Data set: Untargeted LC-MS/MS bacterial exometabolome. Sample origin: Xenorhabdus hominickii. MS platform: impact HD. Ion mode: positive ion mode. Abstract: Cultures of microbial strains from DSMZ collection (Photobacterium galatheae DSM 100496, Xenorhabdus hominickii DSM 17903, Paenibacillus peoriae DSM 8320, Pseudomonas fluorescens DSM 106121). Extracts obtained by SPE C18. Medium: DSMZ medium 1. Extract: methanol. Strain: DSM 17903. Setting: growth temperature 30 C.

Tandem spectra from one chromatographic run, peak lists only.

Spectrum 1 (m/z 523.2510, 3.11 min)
strong (>30%): 70.0121 86.0489 116.0286 120.0401 136.0380 217.1081 233.1059 245.1071 261.1031 263.1183
medium (5-30%): 83.9957 110.0290 121.0441 129.0637 132.0623 137.0429 144.0471 147.0401 155.0473 169.1030 170.0267 197.0995 201.0933 211.1176 213.0986 218.1107 226.0972 229.1310 234.1071 243.0624 245.0729 254.1288 262.1022 360.1798 408.1833 523.2587

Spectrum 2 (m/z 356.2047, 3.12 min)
strong (>30%): 86.0483 129.0269 197.0999
medium (5-30%): 83.9957 84.0323 112.0689 116.0283 132.0632 146.0602 154.1238 169.1033 198.1027 211.1556 241.1300
weak (<5%): 69.0170 70.0140 84.9979 87.0533 95.0118 98.0538 104.9915 110.0271 120.0406 129.0629 130.0248 134.0601 136.0379 146.0225 152.0748 156.1058 159.9886 170.0293 186.0601 199.1123 239.0806 354.1299

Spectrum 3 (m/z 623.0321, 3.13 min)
strong (>30%): 477.9828 540.0023 623.0320
medium (5-30%): 331.9391 351.9460 393.9605 413.9662 415.9631 455.9791 475.9886 541.0055 558.0145
weak (<5%): 86.0489 289.9253 291.9207 457.9754 478.9826

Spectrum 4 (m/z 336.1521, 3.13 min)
strong (>30%): 136.0242 148.0261 204.0976
medium (5-30%): 84.0321 137.0271 205.0990
weak (<5%): 69.0154 70.0147 72.0290 83.0155 83.9959 86.0482 98.9293 107.0044 110.0281 116.0285 116.9490 120.0405 129.0596 130.0236 149.0259 150.0276 155.0475 156.0452 161.0680 170.0266 190.0894 197.0992 221.0676 226.1108 227.0286 245.1341 246.1063 261.0751 294.1041 336.1514

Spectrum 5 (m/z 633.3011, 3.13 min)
strong (>30%): 129.0632 256.1225 359.1583
medium (5-30%): 70.0121 86.0491 102.0099 110.0285 116.0296 120.0396 127.0485 136.0371 147.0418 170.0257 173.0620 189.0583 197.1001 199.0806 201.0958 211.1176 213.0981 226.0930 229.0952 229.1310 243.1102 244.1094 245.0685 262.0973 263.1195 284.1201 326.1934 360.1653 376.1904 397.6596 454.2126 512.2050 631.3428

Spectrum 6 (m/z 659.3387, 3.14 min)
strong (>30%): 86.0473 110.0281 120.0394 129.0630 169.0643 227.0780 229.0927 229.1312 344.1681 659.3358
medium (5-30%): 70.0127 116.0298 127.0478 136.0399 141.0660 155.0459 156.0428 183.1188 189.0580 197.0995 199.0807 201.0966 212.0776 213.0984 215.1146 217.1002 226.0945 230.0908 244.1059 245.1042 263.1178 302.1333 340.1416 345.1711 453.2341 566.3290

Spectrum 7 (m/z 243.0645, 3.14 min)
strong (>30%): 98.9304 116.9445 120.0412 134.9584 170.0382 172.0562 198.0372 216.0507 243.0661
medium (5-30%): 72.0269 84.0316 85.0374 95.0421 96.0341 102.9260 103.0120 118.0235 120.9420 128.0063 130.0262 139.9627 145.0431 152.9716 154.0387 156.9935 169.1035 174.0983 182.0379 182.9744 185.9691 197.0979 199.0540 200.0519 215.0521 217.0511 217.1171

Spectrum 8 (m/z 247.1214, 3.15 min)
strong (>30%): 120.0403 174.0963
medium (5-30%): 72.0285 84.9921 91.0071 103.0098 105.0266 112.9923 121.0431 156.0549 175.0998
weak (<5%): 70.0116 98.0167 100.0332 104.9878 109.0200 113.9973 117.0257 118.0262 119.0311 120.9876 124.0475 129.0280 130.0265 131.0095 132.0432 142.0419 146.0242 148.0414 154.0405 157.0662 167.0852 175.9881 176.1006 202.0949 231.1033

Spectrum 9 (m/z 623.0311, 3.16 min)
strong (>30%): 540.0031 623.0322
medium (5-30%): 331.9388 393.9611 413.9680 415.9622 455.9799 475.9881 477.9836 541.0043 558.0148
weak (<5%): 289.9241 351.9464 457.9776

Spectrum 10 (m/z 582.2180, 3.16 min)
strong (>30%): 120.0395 166.0537 245.0699 281.0967
medium (5-30%): 70.0130 83.9958 84.0315 86.0485 102.0114 110.0282 116.0311 127.0473 129.0639 130.0268 136.0373 155.0486 156.0421 173.0261 173.0594 175.0538 183.1215 195.0850 197.0999 201.0975 203.0567 211.1179 212.1138 213.0972 215.1093 226.0900 229.1320 235.0836 244.1069 246.0736 282.0948 302.0962

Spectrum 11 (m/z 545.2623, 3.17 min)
strong (>30%): 70.0129 317.1306 318.1155 337.2108 365.2068
medium (5-30%): 86.0484 110.0275 116.0289 120.0392 127.0466 129.0632 136.0377 155.0474 155.0831 156.0437 171.0412 183.1194 184.0798 201.0936 203.0434 212.0775 213.0618 213.0977 217.1053 221.0513 229.1331 233.1048 240.1495 251.1540 261.1027 300.1031 301.1739 319.1143 338.2134 408.1790 528.2782

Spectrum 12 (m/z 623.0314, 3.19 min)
strong (>30%): 540.0020 623.0325
medium (5-30%): 331.9384 351.9476 393.9605 413.9666 415.9646 455.9808 475.9879 477.9831 541.0066 558.0145
weak (<5%): 289.9246 291.9200 353.9410 395.9579 457.9743 559.0165
